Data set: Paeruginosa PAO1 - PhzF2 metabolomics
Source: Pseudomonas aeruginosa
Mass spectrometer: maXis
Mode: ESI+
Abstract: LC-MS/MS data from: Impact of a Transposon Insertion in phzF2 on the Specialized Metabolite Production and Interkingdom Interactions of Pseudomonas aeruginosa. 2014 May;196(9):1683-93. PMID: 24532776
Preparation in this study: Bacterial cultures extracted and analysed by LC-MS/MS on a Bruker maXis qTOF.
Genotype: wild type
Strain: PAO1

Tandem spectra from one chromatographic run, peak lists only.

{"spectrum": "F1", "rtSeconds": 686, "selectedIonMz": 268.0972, "mass_to_charge": [106.004, 119.036, 136.062, 137.065], "height": [4, 16, 100, 10]}

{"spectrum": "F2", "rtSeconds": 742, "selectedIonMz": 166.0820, "mass_to_charge": [91.053, 93.074, 102.045, 102.971, 103.054, 104.058, 107.050, 118.061, 118.968, 119.075, 120.081, 121.084, 122.086], "height": [9, 7, 11, 8, 100, 28, 5, 11, 6, 6, 99, 5, 5]}

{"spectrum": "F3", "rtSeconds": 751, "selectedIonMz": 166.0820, "mass_to_charge": [91.054, 93.072, 102.046, 102.931, 103.055, 104.058, 105.059, 118.063, 119.073, 120.080, 121.086], "height": [6, 7, 5, 6, 100, 23, 11, 6, 5, 85, 11]}

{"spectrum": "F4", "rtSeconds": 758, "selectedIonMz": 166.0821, "mass_to_charge": [51.924, 91.056, 93.070, 102.047, 103.054, 104.057, 107.049, 110.059, 118.068, 119.071, 120.082, 121.084, 128.973, 147.908, 149.110], "height": [6, 10, 5, 14, 100, 14, 5, 6, 5, 7, 61, 9, 6, 6, 5]}

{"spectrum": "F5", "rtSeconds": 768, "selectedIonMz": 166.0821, "mass_to_charge": [91.057, 93.070, 103.054, 104.056, 105.061, 107.053, 109.058, 118.066, 120.081, 121.085], "height": [13, 18, 95, 24, 6, 7, 7, 4, 100, 18]}

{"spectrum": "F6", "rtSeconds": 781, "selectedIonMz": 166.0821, "mass_to_charge": [91.056, 92.056, 93.069, 102.049, 103.054, 104.056, 106.067, 117.057, 119.073, 120.080, 121.084, 122.087, 128.939], "height": [18, 5, 6, 6, 100, 18, 4, 4, 12, 78, 11, 4, 4]}

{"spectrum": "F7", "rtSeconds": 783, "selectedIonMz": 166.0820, "mass_to_charge": [91.056, 93.068, 94.063, 102.046, 103.016, 103.054, 104.059, 107.049, 118.064, 119.073, 120.080, 121.085], "height": [12, 5, 5, 13, 5, 100, 6, 4, 7, 16, 84, 18]}

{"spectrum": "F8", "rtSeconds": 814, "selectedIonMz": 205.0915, "mass_to_charge": [84.962, 105.068, 115.055, 117.059, 118.065, 119.068, 130.064, 132.080, 133.086, 142.067, 143.073, 144.079, 146.060, 147.061, 155.059, 156.066, 159.094, 170.057], "height": [7, 6, 33, 13, 100, 16, 17, 35, 7, 27, 42, 22, 26, 6, 7, 7, 12, 10]}

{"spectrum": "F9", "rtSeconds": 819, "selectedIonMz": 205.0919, "mass_to_charge": [49.993, 91.057, 103.053, 115.054, 116.063, 117.060, 118.066, 130.065, 132.081, 137.072, 141.059, 142.064, 143.074, 144.081, 146.061, 147.061, 155.066, 170.062], "height": [6, 6, 8, 33, 8, 13, 100, 28, 22, 5, 7, 18, 39, 12, 12, 9, 5, 6]}

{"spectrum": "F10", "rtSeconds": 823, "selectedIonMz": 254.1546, "mass_to_charge": [97.077, 98.061, 110.072, 112.087, 120.081, 121.079, 125.072, 126.123, 135.028, 136.077, 152.064, 154.077, 155.071, 165.059, 167.118, 168.120, 195.113, 196.117], "height": [6, 14, 8, 5, 4, 4, 58, 4, 5, 6, 5, 6, 4, 9, 47, 5, 100, 13]}

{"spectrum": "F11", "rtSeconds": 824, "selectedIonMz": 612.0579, "mass_to_charge": [112.051, 135.024, 136.065, 152.056, 162.068, 163.073, 190.068, 227.068, 288.038, 289.022, 306.049, 307.056, 328.159, 368.003, 386.014, 387.027, 453.267, 500.040], "height": [100, 8, 9, 9, 15, 8, 8, 16, 43, 9, 79, 20, 8, 15, 44, 14, 8, 11]}

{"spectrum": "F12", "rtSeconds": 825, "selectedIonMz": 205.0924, "mass_to_charge": [91.056, 115.054, 117.059, 118.065, 119.068, 127.053, 128.962, 130.066, 132.080, 133.084, 142.065, 143.072, 144.080, 146.059, 147.066, 155.074, 159.093, 170.059], "height": [8, 40, 21, 100, 10, 10, 5, 13, 37, 6, 12, 55, 28, 32, 5, 4, 11, 11]}

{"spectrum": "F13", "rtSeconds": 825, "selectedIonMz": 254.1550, "mass_to_charge": [97.078, 98.060, 110.073, 119.049, 123.045, 125.072, 125.114, 126.074, 129.105, 130.089, 135.028, 136.076, 153.151, 156.078, 167.118, 194.131, 195.112, 196.118], "height": [6, 28, 13, 10, 9, 22, 5, 5, 6, 5, 9, 23, 5, 5, 25, 7, 100, 16]}

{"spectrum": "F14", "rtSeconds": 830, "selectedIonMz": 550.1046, "mass_to_charge": [95.027, 97.029, 99.051, 102.057, 112.020, 112.051, 113.052, 115.084, 115.966, 120.081, 133.061, 152.057, 211.151, 226.086, 227.072, 240.145, 307.039, 332.685], "height": [5, 9, 4, 6, 5, 100, 10, 3, 5, 4, 5, 16, 3, 5, 6, 4, 4, 4]}

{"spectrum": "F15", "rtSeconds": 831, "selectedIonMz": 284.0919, "mass_to_charge": [110.035, 112.087, 114.090, 116.074, 123.045, 124.041, 135.030, 136.063, 138.057, 143.028, 147.041, 152.057, 153.040, 153.061, 180.044, 202.095, 205.096, 222.091], "height": [12, 6, 4, 5, 7, 7, 14, 7, 4, 5, 7, 100, 10, 9, 5, 6, 4, 9]}

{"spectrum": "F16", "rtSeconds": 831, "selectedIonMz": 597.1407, "mass_to_charge": [97.028, 136.062, 137.064, 188.071, 213.013, 250.092, 251.097, 268.105, 269.106, 272.108, 309.037, 316.198, 329.014, 330.054, 348.074, 349.076, 462.102, 463.102], "height": [20, 100, 13, 12, 11, 8, 14, 32, 10, 8, 7, 8, 7, 14, 22, 8, 24, 9]}

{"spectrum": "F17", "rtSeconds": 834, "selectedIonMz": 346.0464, "mass_to_charge": [98.985, 110.040, 110.073, 112.087, 112.116, 119.033, 120.081, 122.986, 130.050, 135.031, 136.043, 136.062, 152.056, 153.057, 183.115, 187.142, 200.058, 217.082], "height": [6, 7, 12, 8, 6, 9, 7, 6, 10, 25, 8, 21, 100, 17, 8, 7, 6, 9]}

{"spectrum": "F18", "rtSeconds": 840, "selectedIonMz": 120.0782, "mass_to_charge": [91.054, 91.092, 93.066, 94.067, 101.040, 102.046, 103.054, 104.053, 117.058, 118.065, 120.081], "height": [23, 5, 5, 5, 8, 32, 100, 10, 12, 28, 11]}

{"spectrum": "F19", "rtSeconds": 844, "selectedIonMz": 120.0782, "mass_to_charge": [57.913, 61.930, 79.101, 91.054, 92.060, 93.060, 102.046, 103.054, 104.057, 105.060, 117.058, 118.065, 120.078], "height": [4, 4, 4, 27, 5, 9, 27, 100, 17, 5, 14, 36, 11]}

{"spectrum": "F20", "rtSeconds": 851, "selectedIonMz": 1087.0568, "mass_to_charge": [120.080, 121.086, 165.870, 166.087, 167.090, 188.066, 227.090, 284.038, 295.119, 310.161, 489.147, 515.212, 548.234, 612.190, 922.004, 923.007, 923.995, 1085.287], "height": [26, 7, 5, 100, 31, 6, 6, 6, 5, 7, 5, 6, 6, 5, 66, 18, 4, 5]}

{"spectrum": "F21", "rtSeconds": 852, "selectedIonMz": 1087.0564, "mass_to_charge": [120.080, 121.082, 149.067, 159.093, 165.857, 166.086, 167.090, 188.068, 293.158, 400.150, 502.321, 922.010, 923.006, 924.023], "height": [32, 9, 5, 6, 6, 100, 14, 5, 6, 5, 6, 71, 18, 11]}

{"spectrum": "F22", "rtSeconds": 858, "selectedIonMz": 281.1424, "mass_to_charge": [91.054, 98.056, 100.110, 116.072, 117.066, 119.049, 120.055, 120.081, 123.043, 129.105, 136.075, 137.080, 147.044, 151.059, 162.062, 165.059, 170.053, 234.095], "height": [23, 7, 7, 21, 8, 39, 11, 20, 11, 17, 100, 9, 11, 7, 7, 7, 7, 7]}

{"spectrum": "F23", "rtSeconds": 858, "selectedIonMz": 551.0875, "mass_to_charge": [97.029, 98.030, 113.035, 115.038, 116.071, 129.101, 136.075, 157.097, 211.059, 213.012, 215.131, 227.066, 228.069, 245.083, 248.151, 298.685, 307.165, 335.188], "height": [67, 10, 23, 12, 18, 11, 7, 8, 14, 12, 9, 100, 13, 14, 8, 9, 9, 9]}

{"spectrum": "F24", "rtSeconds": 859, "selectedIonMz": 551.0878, "mass_to_charge": [97.028, 98.031, 113.036, 132.105, 138.056, 139.051, 167.045, 167.120, 181.050, 185.159, 191.049, 200.098, 211.065, 212.063, 227.066, 228.068, 288.080, 307.708], "height": [100, 9, 23, 7, 7, 9, 15, 8, 10, 7, 7, 8, 9, 8, 90, 18, 8, 7]}

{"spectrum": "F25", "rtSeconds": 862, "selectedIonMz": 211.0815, "mass_to_charge": [118.055, 168.069, 169.072, 181.079, 182.084, 183.092, 184.098, 192.069, 196.064, 197.067], "height": [4, 100, 7, 4, 10, 36, 6, 4, 51, 7]}

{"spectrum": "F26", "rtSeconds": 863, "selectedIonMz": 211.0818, "mass_to_charge": [118.051, 166.065, 168.068, 169.071, 182.085, 183.092, 184.096, 193.075, 196.063, 197.067], "height": [4, 4, 100, 13, 7, 54, 5, 4, 66, 7]}

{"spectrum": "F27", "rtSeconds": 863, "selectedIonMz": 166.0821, "mass_to_charge": [91.053, 92.047, 94.030, 98.057, 102.048, 102.943, 103.055, 104.058, 107.053, 108.069, 110.102, 117.045, 118.063, 119.078, 120.081, 121.082, 123.092, 152.070], "height": [22, 4, 4, 5, 9, 4, 100, 22, 5, 4, 4, 5, 9, 4, 66, 15, 4, 4]}

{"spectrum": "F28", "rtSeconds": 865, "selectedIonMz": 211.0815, "mass_to_charge": [135.038, 167.060, 168.068, 169.070, 181.080, 182.083, 183.091, 184.093, 193.085, 196.063, 197.071, 211.085], "height": [3, 4, 100, 11, 5, 9, 37, 7, 4, 63, 4, 40]}

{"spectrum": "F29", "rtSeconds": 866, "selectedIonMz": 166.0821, "mass_to_charge": [90.047, 90.875, 91.056, 92.060, 93.067, 95.070, 102.045, 103.054, 104.058, 106.061, 111.959, 117.058, 119.072, 120.081, 121.081, 128.051], "height": [6, 6, 6, 7, 8, 6, 6, 100, 21, 6, 6, 8, 6, 69, 5, 5]}

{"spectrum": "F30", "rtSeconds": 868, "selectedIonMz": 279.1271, "mass_to_charge": [91.056, 103.059, 107.047, 110.071, 116.068, 119.048, 120.080, 123.087, 125.078, 136.038, 136.077, 155.083, 163.083, 166.098, 174.053, 180.139, 191.088, 200.071], "height": [28, 16, 14, 14, 22, 34, 14, 11, 9, 9, 100, 9, 13, 10, 13, 11, 11, 13]}

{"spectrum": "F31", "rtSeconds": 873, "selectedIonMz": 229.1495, "mass_to_charge": [103.054, 113.038, 113.102, 113.962, 115.868, 116.071, 117.072, 118.089, 121.053, 125.072, 129.102, 134.003, 136.078, 141.089, 149.071, 167.037, 181.064, 213.928], "height": [7, 7, 6, 6, 7, 100, 10, 6, 6, 10, 5, 5, 5, 6, 6, 5, 6, 7]}

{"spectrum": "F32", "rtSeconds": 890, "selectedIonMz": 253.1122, "mass_to_charge": [91.054, 103.054, 106.978, 116.968, 120.080, 121.084, 124.115, 132.078, 148.111, 160.093, 161.106, 164.108, 173.042, 176.065, 193.139, 199.044, 210.017, 213.118], "height": [9, 14, 8, 7, 100, 22, 9, 9, 8, 8, 9, 8, 8, 9, 8, 8, 9, 8]}

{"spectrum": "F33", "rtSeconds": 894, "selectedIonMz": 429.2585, "mass_to_charge": [127.085, 129.103, 132.102, 138.054, 167.080, 168.106, 173.128, 182.106, 197.091, 199.106, 199.181, 201.106, 203.103, 215.108, 216.140, 244.130, 251.067, 351.192], "height": [16, 22, 16, 10, 13, 11, 17, 10, 14, 11, 29, 11, 100, 13, 13, 11, 11, 12]}

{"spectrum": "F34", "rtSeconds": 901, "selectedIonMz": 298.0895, "mass_to_charge": [84.045, 97.030, 110.072, 116.067, 117.071, 117.958, 119.034, 120.042, 136.062, 137.063, 142.099, 163.017, 172.073, 187.115, 194.126, 199.073, 202.097, 222.081], "height": [5, 5, 11, 9, 5, 8, 7, 5, 100, 17, 7, 6, 5, 6, 5, 6, 6, 5]}

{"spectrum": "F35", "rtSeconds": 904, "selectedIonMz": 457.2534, "mass_to_charge": [110.073, 116.076, 129.099, 148.060, 155.078, 156.102, 167.092, 182.078, 183.148, 185.164, 187.106, 201.120, 213.129, 227.103, 229.155, 245.113, 246.113, 247.122], "height": [9, 7, 14, 13, 8, 11, 8, 7, 9, 25, 9, 9, 8, 8, 23, 100, 12, 9]}

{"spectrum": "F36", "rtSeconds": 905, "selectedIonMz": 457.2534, "mass_to_charge": [120.084, 129.103, 148.063, 171.112, 182.080, 185.165, 187.110, 204.134, 215.136, 227.102, 229.155, 238.078, 245.113, 246.116, 300.192, 310.177, 348.206, 417.181], "height": [6, 6, 5, 9, 5, 20, 6, 9, 6, 7, 7, 8, 100, 15, 6, 5, 5, 5]}

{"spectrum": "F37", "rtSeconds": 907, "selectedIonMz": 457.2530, "mass_to_charge": [128.106, 129.102, 130.068, 141.102, 143.047, 147.113, 157.061, 183.149, 185.163, 197.132, 213.116, 214.126, 229.158, 245.114, 246.116, 256.054, 319.136, 343.090], "height": [12, 18, 9, 9, 9, 11, 13, 18, 12, 12, 11, 14, 22, 100, 16, 9, 9, 9]}

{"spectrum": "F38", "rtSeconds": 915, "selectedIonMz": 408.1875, "mass_to_charge": [120.081, 129.063, 129.103, 141.103, 166.087, 169.097, 172.061, 183.112, 187.108, 197.125, 200.133, 201.123, 211.107, 212.092, 212.136, 213.039, 213.093, 229.118], "height": [27, 21, 37, 46, 78, 24, 25, 69, 87, 17, 15, 17, 18, 99, 16, 16, 28, 100]}

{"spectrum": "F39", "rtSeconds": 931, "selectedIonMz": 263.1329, "mass_to_charge": [91.052, 98.975, 103.054, 106.067, 107.048, 107.087, 108.055, 114.055, 116.071, 117.075, 119.068, 120.081, 131.118, 152.136, 158.099, 177.025, 203.121, 243.109], "height": [4, 4, 14, 4, 4, 4, 4, 4, 26, 8, 4, 100, 4, 4, 4, 4, 4, 6]}

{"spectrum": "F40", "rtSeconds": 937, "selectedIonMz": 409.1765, "mass_to_charge": [110.072, 118.066, 129.102, 146.061, 159.092, 165.055, 188.071, 189.073, 201.124, 205.097], "height": [3, 3, 6, 21, 5, 4, 100, 13, 4, 17]}

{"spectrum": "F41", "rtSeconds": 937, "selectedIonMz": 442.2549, "mass_to_charge": [129.102, 184.087, 185.166, 188.070, 189.072, 190.078, 204.134, 205.097, 211.148, 213.167, 227.106, 229.153, 230.169, 247.136, 255.140, 270.139, 336.190, 336.693], "height": [16, 13, 30, 100, 46, 15, 13, 49, 12, 16, 16, 39, 16, 14, 14, 14, 40, 16]}

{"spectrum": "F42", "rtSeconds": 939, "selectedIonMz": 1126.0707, "mass_to_charge": [129.059, 132.079, 146.060, 159.092, 188.070, 189.073, 204.089, 205.097, 205.934, 206.100, 207.103, 513.020, 921.987, 1124.140], "height": [3, 6, 12, 5, 59, 8, 4, 100, 3, 24, 3, 3, 4, 3]}

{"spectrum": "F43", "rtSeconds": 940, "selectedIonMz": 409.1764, "mass_to_charge": [118.067, 129.102, 132.080, 136.075, 144.079, 146.059, 159.099, 165.058, 166.085, 170.059, 188.071, 189.074, 190.072, 201.124, 203.083, 205.097, 245.112, 255.170], "height": [7, 5, 5, 5, 4, 27, 4, 5, 5, 5, 100, 9, 5, 4, 4, 23, 4, 5]}

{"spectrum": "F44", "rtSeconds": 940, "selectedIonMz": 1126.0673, "mass_to_charge": [115.052, 144.083, 146.061, 147.077, 159.092, 188.071, 189.079, 205.030, 205.096, 206.098, 921.995, 923.051], "height": [4, 4, 8, 5, 9, 53, 8, 5, 100, 16, 6, 3]}

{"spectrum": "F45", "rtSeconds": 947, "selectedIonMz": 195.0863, "mass_to_charge": [92.936, 109.053, 114.952, 116.969, 117.042, 121.077, 128.053, 150.107, 151.054, 152.089, 169.071, 178.066, 179.059], "height": [36, 36, 40, 94, 59, 49, 40, 45, 38, 38, 28, 100, 59]}

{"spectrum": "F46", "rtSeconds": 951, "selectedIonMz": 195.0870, "mass_to_charge": [90.032, 93.056, 116.964, 117.046, 118.055, 125.038, 136.061, 139.004, 149.107, 167.092, 168.077, 169.071, 177.056, 178.065, 179.074, 180.070, 195.091], "height": [7, 5, 8, 5, 5, 6, 6, 5, 5, 5, 7, 5, 18, 11, 19, 6, 100]}

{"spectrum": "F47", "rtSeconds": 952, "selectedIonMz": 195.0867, "mass_to_charge": [103.058, 105.034, 117.041, 118.055, 133.049, 149.078, 151.061, 167.079, 169.061, 177.054, 178.065, 179.068], "height": [50, 46, 37, 48, 52, 52, 61, 46, 41, 100, 76, 87]}

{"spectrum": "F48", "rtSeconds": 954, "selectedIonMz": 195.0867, "mass_to_charge": [88.935, 93.056, 98.062, 117.045, 132.047, 134.095, 139.099, 149.069, 151.056, 157.076, 158.047, 169.060, 169.078, 177.057, 178.063, 179.067], "height": [32, 34, 66, 62, 40, 37, 37, 35, 77, 34, 31, 34, 52, 31, 100, 31]}

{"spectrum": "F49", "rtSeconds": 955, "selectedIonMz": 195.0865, "mass_to_charge": [93.057, 112.079, 114.045, 117.045, 118.055, 136.102, 148.940, 149.110, 151.056, 167.080, 168.079, 169.082, 177.060, 178.063, 179.065, 192.043, 193.075], "height": [42, 48, 42, 100, 47, 43, 32, 42, 52, 33, 58, 33, 62, 68, 67, 33, 32]}

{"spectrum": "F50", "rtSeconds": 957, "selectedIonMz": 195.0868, "mass_to_charge": [92.052, 93.059, 117.046, 118.055, 125.110, 129.978, 135.052, 136.031, 145.068, 146.057, 148.118, 160.113, 161.108, 167.050, 169.067, 178.065, 179.060, 184.060], "height": [53, 53, 74, 55, 66, 63, 50, 50, 66, 63, 58, 55, 50, 53, 74, 100, 58, 50]}

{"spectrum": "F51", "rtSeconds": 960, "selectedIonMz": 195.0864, "mass_to_charge": [93.059, 117.044, 141.074, 148.097, 150.085, 151.053, 167.072, 168.085, 169.070, 170.071, 177.052, 177.091, 178.065, 179.063, 187.053, 193.070], "height": [35, 45, 38, 26, 32, 28, 28, 30, 24, 26, 38, 28, 100, 22, 26, 28]}

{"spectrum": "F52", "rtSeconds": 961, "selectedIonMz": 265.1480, "mass_to_charge": [103.056, 104.056, 107.048, 116.080, 118.065, 120.081, 121.084, 122.088, 129.002, 131.052, 131.075, 146.059, 164.026, 166.087, 174.970, 175.123, 176.071, 212.981], "height": [9, 5, 5, 5, 7, 100, 13, 7, 5, 14, 5, 8, 5, 14, 5, 5, 5, 5]}

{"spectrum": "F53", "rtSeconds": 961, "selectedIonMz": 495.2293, "mass_to_charge": [114.089, 129.101, 159.093, 173.090, 213.157, 215.081, 215.138, 217.133, 245.135, 249.161, 259.116, 260.122, 297.178, 311.185, 333.200, 361.197, 374.190, 390.217], "height": [8, 8, 7, 7, 7, 6, 7, 8, 6, 15, 100, 14, 7, 8, 7, 8, 13, 6]}

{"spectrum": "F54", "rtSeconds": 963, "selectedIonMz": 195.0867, "mass_to_charge": [90.036, 93.057, 118.050, 119.072, 120.042, 125.983, 143.075, 149.110, 151.053, 153.018, 155.064, 156.973, 167.074, 168.075, 177.057, 178.062, 179.058, 193.083], "height": [49, 54, 100, 49, 46, 46, 59, 51, 90, 51, 49, 49, 61, 54, 93, 56, 78, 49]}

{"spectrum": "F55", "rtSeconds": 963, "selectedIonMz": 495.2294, "mass_to_charge": [102.057, 114.091, 129.103, 136.076, 166.087, 187.108, 201.128, 203.103, 213.162, 214.167, 217.089, 241.157, 256.165, 259.116, 260.117, 263.138, 287.173, 440.218], "height": [11, 30, 12, 11, 9, 11, 8, 10, 17, 10, 10, 8, 8, 100, 8, 11, 8, 8]}

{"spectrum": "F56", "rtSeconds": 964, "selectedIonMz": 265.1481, "mass_to_charge": [103.055, 116.068, 120.081, 121.085, 122.092, 130.062, 135.089, 138.053, 146.059, 147.062, 148.056, 153.104, 161.076, 188.044, 196.009, 201.106, 205.039, 214.033], "height": [14, 10, 100, 19, 7, 9, 6, 6, 7, 14, 7, 6, 6, 7, 6, 6, 6, 7]}

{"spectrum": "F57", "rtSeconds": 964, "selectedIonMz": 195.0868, "mass_to_charge": [92.051, 93.059, 135.091, 148.938, 149.108, 151.055, 168.076, 177.056, 178.065, 179.067, 180.062, 193.075], "height": [39, 35, 43, 43, 43, 100, 41, 67, 69, 41, 35, 44]}

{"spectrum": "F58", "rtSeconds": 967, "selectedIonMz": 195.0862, "mass_to_charge": [111.933, 120.045, 124.088, 129.040, 149.069, 149.103, 150.093, 151.054, 160.080, 169.065, 171.063, 176.071, 178.064, 179.070, 193.076], "height": [33, 31, 41, 28, 40, 38, 24, 38, 40, 36, 41, 38, 100, 76, 48]}

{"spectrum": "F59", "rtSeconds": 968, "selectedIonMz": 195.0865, "mass_to_charge": [102.969, 110.061, 116.970, 117.050, 122.083, 124.111, 128.047, 134.086, 147.089, 177.058, 178.065, 179.060, 181.921], "height": [54, 56, 54, 49, 62, 41, 54, 54, 62, 100, 64, 77, 49]}

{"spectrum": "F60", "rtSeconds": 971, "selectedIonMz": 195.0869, "mass_to_charge": [109.958, 117.047, 124.111, 151.051, 169.061, 178.065, 179.061, 180.068], "height": [41, 50, 43, 48, 41, 100, 39, 39]}
